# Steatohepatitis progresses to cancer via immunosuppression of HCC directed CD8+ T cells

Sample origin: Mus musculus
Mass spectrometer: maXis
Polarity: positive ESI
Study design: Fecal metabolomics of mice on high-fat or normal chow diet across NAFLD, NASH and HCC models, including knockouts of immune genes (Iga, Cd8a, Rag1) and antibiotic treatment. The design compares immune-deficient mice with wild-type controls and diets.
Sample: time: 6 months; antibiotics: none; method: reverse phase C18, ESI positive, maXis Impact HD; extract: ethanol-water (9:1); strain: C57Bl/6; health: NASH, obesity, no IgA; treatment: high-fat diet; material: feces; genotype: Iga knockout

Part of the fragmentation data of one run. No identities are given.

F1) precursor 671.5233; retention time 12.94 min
    671.523 : 100
    670.015 : 6
    669.965 : 17
    669.503 : 28
    669.408 : 10
    669.045 : 6
    668.488 : 12
    653.152 : 4
    650.419 : 4
    648.398 : 5
    638.445 : 5
    637.518 : 4
    615.497 : 7
    613.694 : 5
    603.510 : 4
    599.012 : 6
    537.454 : 5
    384.281 : 4
    369.325 : 4
    347.253 : 7
    345.231 : 4
    343.272 : 4
    339.140 : 5
    329.290 : 5
    305.247 : 6
    301.279 : 4
    275.160 : 10
    266.246 : 5
    264.264 : 4
    263.159 : 5
    230.083 : 5
    208.139 : 4
    207.136 : 4
    202.016 : 6
    117.071 : 5
    75.981 : 7

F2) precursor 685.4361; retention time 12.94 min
    685.438 : 100
    683.579 : 4
    683.527 : 11
    682.538 : 10
    656.504 : 3
    655.459 : 7
    654.216 : 5
    651.502 : 3
    651.430 : 4
    649.467 : 4
    648.510 : 3
    609.386 : 3
    571.395 : 3
    545.382 : 3
    523.471 : 4
    419.225 : 4
    413.237 : 6
    349.261 : 3
    313.188 : 3
    298.216 : 3
    283.225 : 3
    268.131 : 3
    253.128 : 3
    235.177 : 4
    220.178 : 3
    212.142 : 3
    211.091 : 3
    211.060 : 3
    204.149 : 3
    186.076 : 3
    175.137 : 4
    157.118 : 3
    144.061 : 3
    142.935 : 3
    137.136 : 3
    117.088 : 3

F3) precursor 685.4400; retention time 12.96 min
    685.437 : 100
    683.513 : 10
    683.465 : 9
    683.387 : 5
    682.557 : 4
    682.506 : 3
    681.680 : 4
    656.495 : 5
    653.510 : 3
    652.540 : 4
    624.409 : 3
    621.459 : 4
    541.442 : 3
    526.447 : 3
    524.479 : 5
    523.468 : 6
    447.045 : 4
    446.337 : 3
    411.256 : 3
    405.252 : 3
    402.256 : 4
    401.066 : 3
    349.066 : 5
    337.228 : 3
    299.015 : 4
    287.238 : 3
    273.237 : 5
    271.297 : 4
    263.165 : 4
    249.148 : 4
    215.161 : 4
    204.138 : 4
    204.082 : 3
    144.934 : 3
    142.932 : 4
    120.964 : 4

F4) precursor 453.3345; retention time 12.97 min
    453.339 : 100
    451.390 : 3
    451.198 : 3
    451.154 : 3
    450.369 : 2
    413.265 : 3
    406.413 : 3
    405.365 : 4
    404.188 : 4
    352.825 : 4
    333.080 : 4
    311.284 : 4
    280.149 : 5
    190.944 : 4
    188.036 : 4
    187.037 : 54
    183.033 : 4
    155.008 : 3
    150.012 : 5
    128.140 : 3

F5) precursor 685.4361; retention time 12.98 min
    685.441 : 100
    683.584 : 4
    683.526 : 14
    683.484 : 9
    682.513 : 6
    681.532 : 9
    670.508 : 3
    666.978 : 3
    655.475 : 6
    651.412 : 3
    648.483 : 3
    647.464 : 5
    634.906 : 3
    600.959 : 3
    590.549 : 4
    434.217 : 4
    413.240 : 6
    413.182 : 3
    401.223 : 4
    389.213 : 4
    349.260 : 3
    347.258 : 3
    345.218 : 3
    340.145 : 5
    331.259 : 3
    309.332 : 3
    293.136 : 3
    282.832 : 4
    270.089 : 3
    225.043 : 4
    211.019 : 3
    208.070 : 4
    204.151 : 5
    187.149 : 3
    165.013 : 4
    120.965 : 4

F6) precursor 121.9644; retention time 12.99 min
    121.965 : 100
    103.955 : 2
    83.936 : 1
    80.940 : 2

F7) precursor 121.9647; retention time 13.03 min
    121.965 : 100
    103.954 : 1
    100.946 : 1
    81.038 : 1

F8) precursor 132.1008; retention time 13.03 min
    132.098 : 32
    123.961 : 20
    121.964 : 100
    111.020 : 6
    110.016 : 6
    99.005 : 3
    97.998 : 5
    90.976 : 4
    88.996 : 4
    86.095 : 90

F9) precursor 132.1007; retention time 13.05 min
    132.100 : 33
    123.964 : 19
    121.964 : 100
    121.938 : 3
    109.017 : 4
    108.012 : 4
    86.094 : 48

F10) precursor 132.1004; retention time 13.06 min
    132.102 : 38
    125.966 : 3
    123.962 : 8
    122.965 : 13
    121.964 : 100
    119.021 : 5
    111.017 : 5
    86.094 : 19
    86.072 : 3

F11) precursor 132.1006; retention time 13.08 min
    132.102 : 12
    123.964 : 17
    122.968 : 3
    122.013 : 3
    121.964 : 100
    111.020 : 4
    97.008 : 5
    86.093 : 30

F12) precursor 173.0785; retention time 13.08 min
    173.079 : 100
    133.932 : 6
    131.083 : 12
    130.061 : 10

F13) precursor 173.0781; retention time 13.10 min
    173.078 : 100
    159.969 : 11
    154.111 : 7
    151.942 : 18
    145.073 : 12
    131.064 : 13
    130.061 : 30
    90.974 : 9

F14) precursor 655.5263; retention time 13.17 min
    655.527 : 100
    653.970 : 6
    653.513 : 49
    652.502 : 15
    637.518 : 33
    617.405 : 9
    591.532 : 7
    551.484 : 15
    431.313 : 12
    414.305 : 11
    413.306 : 22
    413.272 : 6
    395.298 : 11
    374.292 : 7
    330.256 : 6
    326.269 : 7
    309.260 : 12
    309.214 : 8
    308.257 : 90
    298.279 : 7
    281.267 : 11
    280.267 : 18
    280.238 : 10
    267.149 : 7
    254.156 : 7
    252.242 : 8
    251.238 : 17
    242.123 : 6
    233.226 : 7
    188.079 : 7
    163.069 : 9
    145.058 : 15
    135.115 : 8
    117.035 : 6
    106.048 : 7
    95.083 : 9

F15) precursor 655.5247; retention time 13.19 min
    655.528 : 100
    653.649 : 6
    653.505 : 35
    653.397 : 7
    652.505 : 25
    652.468 : 11
    639.518 : 6
    638.522 : 10
    637.515 : 41
    635.537 : 5
    618.399 : 8
    550.482 : 16
    432.311 : 6
    430.892 : 6
    413.300 : 26
    396.290 : 8
    395.297 : 19
    357.285 : 5
    337.162 : 6
    330.267 : 12
    327.269 : 6
    326.262 : 18
    309.263 : 18
    308.259 : 47
    291.248 : 6
    282.235 : 6
    280.268 : 35
    252.261 : 7
    251.782 : 5
    251.236 : 25
    233.228 : 7
    213.039 : 6
    173.969 : 7
    145.059 : 17
    106.047 : 15
    77.997 : 6

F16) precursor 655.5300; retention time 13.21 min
    655.527 : 100
    653.509 : 61
    653.413 : 6
    652.595 : 7
    652.507 : 10
    652.429 : 5
    651.689 : 4
    638.523 : 11
    637.513 : 18
    619.553 : 4
    619.433 : 5
    550.485 : 13
    544.486 : 5
    431.315 : 5
    414.295 : 8
    413.307 : 18
    395.292 : 9
    330.261 : 19
    326.268 : 9
    309.267 : 5
    308.259 : 40
    308.210 : 4
    298.272 : 10
    280.256 : 4
    253.851 : 4
    252.275 : 6
    252.238 : 4
    251.235 : 11
    234.239 : 5
    233.226 : 8
    165.170 : 4
    145.058 : 11
    140.107 : 4
    138.051 : 4
    125.133 : 6
    106.048 : 8

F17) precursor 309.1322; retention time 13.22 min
    309.129 : 100
    307.276 : 10
    284.991 : 8
    284.895 : 16
    265.251 : 13
    260.064 : 18
    251.227 : 8
    240.906 : 5
    230.864 : 12
    227.209 : 8
    198.996 : 6
    166.095 : 12
    151.009 : 8
    150.134 : 18
    145.083 : 12
    123.039 : 13
    121.059 : 11
    109.071 : 7
    95.083 : 12

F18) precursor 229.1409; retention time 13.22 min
    229.141 : 100
    189.112 : 5
    188.979 : 12
    188.119 : 5
    186.996 : 6
    186.159 : 6
    172.082 : 5
    163.965 : 4
    147.944 : 2
    145.954 : 5
    142.990 : 9
    125.981 : 4
    119.975 : 8
    119.958 : 4

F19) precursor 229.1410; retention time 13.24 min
    229.140 : 100
    200.975 : 6
    186.980 : 10
    163.963 : 6
    162.993 : 3
    150.068 : 5
    145.950 : 2
    142.991 : 4

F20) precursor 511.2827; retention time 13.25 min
    511.288 : 35
    509.382 : 7
    509.307 : 3
    508.357 : 7
    487.801 : 4
    480.808 : 7
    453.780 : 5
    413.195 : 4
    369.352 : 8
    309.102 : 5
    303.318 : 6
    300.291 : 6
    287.798 : 6
    271.276 : 5
    254.251 : 8
    239.237 : 6
    237.190 : 7
    233.104 : 5
    226.955 : 4
    214.799 : 5
    195.167 : 5
    190.880 : 5
    167.010 : 4
    160.950 : 21
    144.934 : 9
    142.938 : 100
    142.024 : 5
    123.093 : 6
    109.098 : 8
    97.099 : 5

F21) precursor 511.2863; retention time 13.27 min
    511.279 : 25
    509.547 : 5
    509.383 : 11
    509.337 : 7
    470.329 : 5
    454.354 : 8
    453.402 : 7
    451.392 : 8
    442.123 : 8
    395.160 : 7
    267.154 : 8
    232.122 : 11
    206.794 : 5
    191.175 : 8
    160.945 : 10
    142.937 : 100
    121.062 : 9
    109.101 : 11

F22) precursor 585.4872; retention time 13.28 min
    585.489 : 100
    583.475 : 6
    583.347 : 3
    582.446 : 3
    571.523 : 3
    569.504 : 9
    568.513 : 7
    567.483 : 7
    564.533 : 4
    543.484 : 4
    539.451 : 4
    523.435 : 4
    473.367 : 4
    443.349 : 3
    437.337 : 4
    383.341 : 5
    356.300 : 4
    317.250 : 7
    313.260 : 4
    290.285 : 4
    282.281 : 3
    275.200 : 4
    231.180 : 3
    217.196 : 8
    217.084 : 3
    198.188 : 4
    191.181 : 4
    169.096 : 3
    147.116 : 4
    145.102 : 4
    135.114 : 7
    133.101 : 7
    123.114 : 3
    119.082 : 8
    109.101 : 6
    83.084 : 3

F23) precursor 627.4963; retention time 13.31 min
    627.490 : 100
    625.468 : 13
    611.502 : 6
    531.457 : 4
    527.417 : 4
    512.206 : 4
    401.305 : 8
    394.033 : 4
    389.340 : 4
    366.307 : 4
    365.324 : 4
    346.258 : 4
    328.242 : 4
    327.276 : 5
    325.281 : 4
    324.204 : 7
    318.216 : 4
    309.282 : 6
    307.263 : 4
    277.173 : 5
    276.275 : 4
    275.164 : 4
    267.133 : 4
    266.287 : 4
    256.220 : 4
    241.204 : 6
    240.231 : 4
    223.125 : 4
    216.051 : 6
    202.167 : 5
    193.178 : 4
    189.161 : 5
    169.098 : 4
    124.002 : 4
    115.084 : 5
    99.079 : 4

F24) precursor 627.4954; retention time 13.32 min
    627.500 : 100
    625.556 : 8
    625.479 : 12
    625.432 : 7
    624.569 : 4
    613.542 : 3
    611.490 : 4
    591.399 : 3
    590.508 : 3
    581.491 : 3
    520.490 : 3
    464.402 : 3
    445.377 : 3
    371.246 : 3
    366.325 : 3
    352.074 : 4
    335.298 : 3
    329.264 : 5
    324.201 : 3
    318.206 : 4
    316.199 : 3
    313.214 : 3
    301.221 : 3
    281.214 : 3
    280.224 : 3
    262.839 : 2
    252.240 : 3
    234.118 : 3
    211.074 : 3
    199.123 : 3
    157.001 : 5
    145.101 : 3
    143.086 : 3
    133.100 : 3
    123.114 : 5
    113.122 : 3

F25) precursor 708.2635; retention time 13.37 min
    708.261 : 46
    705.469 : 7
    704.542 : 5
    685.246 : 5
    672.227 : 7
    670.235 : 11
    669.236 : 49
    669.181 : 7
    668.235 : 38
    667.234 : 100
    653.199 : 15
    651.201 : 26
    651.152 : 5
    635.190 : 6
    579.983 : 5
    568.572 : 5
    531.692 : 5
    491.983 : 5
    435.113 : 8
    417.123 : 5
    415.108 : 5
    383.082 : 17
    334.035 : 10
    333.023 : 5
    317.032 : 12
    313.269 : 7
    299.022 : 5
    282.719 : 5
    255.157 : 5
    237.096 : 5
    219.095 : 5
    205.044 : 5
    184.072 : 8
    166.123 : 8
    159.143 : 5
    147.116 : 6

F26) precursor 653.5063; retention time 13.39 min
    653.513 : 100
    651.563 : 7
    651.517 : 15
    651.427 : 6
    637.524 : 5
    635.497 : 3
    633.472 : 5
    619.421 : 6
    617.400 : 3
    611.402 : 3
    609.540 : 4
    584.497 : 5
    519.504 : 3
    511.281 : 3
    447.195 : 3
    408.354 : 3
    358.248 : 8
    346.250 : 10
    342.198 : 3
    341.283 : 3
    337.319 : 3
    330.250 : 3
    329.280 : 3
    317.203 : 4
    307.247 : 3
    303.777 : 3
    289.174 : 4
    273.179 : 4
    256.268 : 4
    247.245 : 3
    235.928 : 4
    228.078 : 4
    215.138 : 3
    164.913 : 3

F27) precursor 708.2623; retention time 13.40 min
    708.263 : 100
    706.595 : 4
    706.562 : 6
    706.503 : 7
    705.561 : 14
    705.475 : 15
    704.563 : 5
    704.525 : 7
    686.241 : 4
    671.240 : 10
    670.231 : 24
    669.231 : 44
    668.244 : 24
    667.688 : 5
    667.235 : 92
    653.199 : 7
    652.211 : 5
    651.213 : 9
    611.178 : 5
    433.039 : 5
    417.130 : 9
    411.088 : 4
    399.076 : 4
    383.086 : 6
    377.052 : 6
    333.027 : 6
    331.261 : 5
    317.039 : 12
    299.018 : 7
    290.866 : 5
    259.845 : 4
    223.049 : 8
    215.139 : 5
    184.068 : 6
    173.131 : 5
    117.089 : 6

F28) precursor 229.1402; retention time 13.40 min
    229.140 : 100
    186.988 : 13
    182.898 : 16
    172.117 : 11
    163.954 : 11
    148.092 : 5
    145.953 : 9
    132.068 : 8
    119.967 : 9

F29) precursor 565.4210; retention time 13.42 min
    565.424 : 100
    563.464 : 2
    563.418 : 3
    562.494 : 3
    562.455 : 2
    562.393 : 2
    547.531 : 1
    547.496 : 2
    546.500 : 3
    545.512 : 7
    545.434 : 1
    544.507 : 12
    529.499 : 2
    528.515 : 1
    527.485 : 4
    526.490 : 2
    514.501 : 2
    405.371 : 3
    391.390 : 2
    373.201 : 1
    331.259 : 2
    330.252 : 9
    310.309 : 1
    282.277 : 4
    265.276 : 2
    265.254 : 2
    264.269 : 5
    262.265 : 1
    259.161 : 2
    258.159 : 6
    200.898 : 2
    195.096 : 1
    174.095 : 1
    173.093 : 3
    164.921 : 8
    109.097 : 1

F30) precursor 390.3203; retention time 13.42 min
    355.257 : 5
    346.089 : 9
    308.303 : 6
    291.135 : 12
    286.981 : 7
    189.007 : 7
    184.112 : 8
    184.046 : 6
    176.120 : 9
    175.001 : 6
    158.959 : 8
    138.981 : 11
    132.991 : 6
    106.063 : 100
    95.086 : 6

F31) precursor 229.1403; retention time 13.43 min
    229.141 : 100
    211.122 : 6
    188.905 : 5
    186.982 : 4
    183.103 : 4
    181.972 : 7
    172.084 : 4
    163.967 : 11
    161.006 : 3
    160.032 : 3
    150.062 : 6
    119.978 : 7
    115.963 : 5
    90.974 : 6

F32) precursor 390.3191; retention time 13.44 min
    390.322 : 8
    388.361 : 5
    342.317 : 7
    337.104 : 6
    333.075 : 10
    196.973 : 21
    168.896 : 9
    106.063 : 100

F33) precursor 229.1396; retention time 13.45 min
    229.141 : 100
    206.035 : 8
    190.122 : 5
    188.984 : 5
    188.109 : 6
    173.076 : 6
    163.971 : 6
    148.097 : 8
    145.954 : 7
    142.993 : 3
    119.972 : 4
    102.961 : 6
    87.933 : 5

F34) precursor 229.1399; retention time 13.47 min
    229.143 : 100
    227.125 : 7
    225.914 : 7
    213.974 : 7
    212.161 : 14
    194.160 : 5
    186.987 : 7
    179.985 : 14
    163.965 : 8
    149.948 : 7
    149.067 : 11
    148.088 : 7
    145.948 : 5
    119.973 : 11

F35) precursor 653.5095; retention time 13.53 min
    653.515 : 100
    651.943 : 8
    651.907 : 5
    651.691 : 9
    651.501 : 96
    650.653 : 10
    638.628 : 6
    635.482 : 5
    628.749 : 6
    617.450 : 5
    613.117 : 6
    593.514 : 5
    592.534 : 10
    587.435 : 6
    439.330 : 5
    434.972 : 6
    366.839 : 6
    348.207 : 7
    346.241 : 12
    344.232 : 13
    307.267 : 5
    290.184 : 7
    284.294 : 5
    282.858 : 5
    280.049 : 5
    264.160 : 5
    245.158 : 13
    242.857 : 5
    235.170 : 8
    223.128 : 6
    211.068 : 5
    204.184 : 5
    195.128 : 6
    170.007 : 5
    165.165 : 5
    113.097 : 8

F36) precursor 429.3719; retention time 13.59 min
    429.374 : 100
    427.304 : 12
    411.385 : 7
    387.359 : 4
    360.997 : 4
    353.113 : 3
    317.251 : 4
    309.282 : 4
    309.014 : 3
    261.069 : 3
    259.054 : 3
    233.164 : 4
    220.139 : 3
    205.119 : 7
    203.103 : 3
    201.161 : 3
    192.108 : 6
    191.107 : 13
    191.072 : 3
    190.102 : 4
    187.109 : 7
    177.128 : 8
    177.087 : 5
    166.092 : 10
    165.092 : 55
    164.948 : 3
    164.083 : 13
    163.112 : 15
    163.085 : 4
    159.115 : 9
    157.104 : 6
    149.058 : 4
    135.115 : 7
    135.074 : 5
    126.133 : 5
    122.071 : 3

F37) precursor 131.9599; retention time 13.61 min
    131.961 : 15
    123.968 : 3
    121.964 : 100
    120.934 : 3
    111.015 : 6
    86.093 : 13

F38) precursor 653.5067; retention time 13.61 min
    653.511 : 100
    651.501 : 45
    651.436 : 9
    651.199 : 3
    650.481 : 4
    648.031 : 4
    618.615 : 4
    612.560 : 5
    587.516 : 4
    586.434 : 3
    569.501 : 3
    567.462 : 4
    559.465 : 4
    551.525 : 3
    450.412 : 4
    387.216 : 4
    359.119 : 5
    347.244 : 5
    346.250 : 5
    346.220 : 4
    344.240 : 9
    329.207 : 5
    324.219 : 3
    300.279 : 4
    289.215 : 4
    275.164 : 5
    267.130 : 4
    259.019 : 4
    245.141 : 3
    240.880 : 3
    201.151 : 4
    177.126 : 4
    175.109 : 4
    149.132 : 3
    140.062 : 4
    111.115 : 3

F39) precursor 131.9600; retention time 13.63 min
    131.964 : 9
    121.964 : 100
    103.952 : 4
    100.011 : 5
    92.903 : 3
    86.094 : 16
    85.020 : 5

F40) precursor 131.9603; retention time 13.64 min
    131.959 : 17
    121.966 : 100
    120.967 : 5
    107.010 : 5
    103.956 : 4
    86.095 : 10
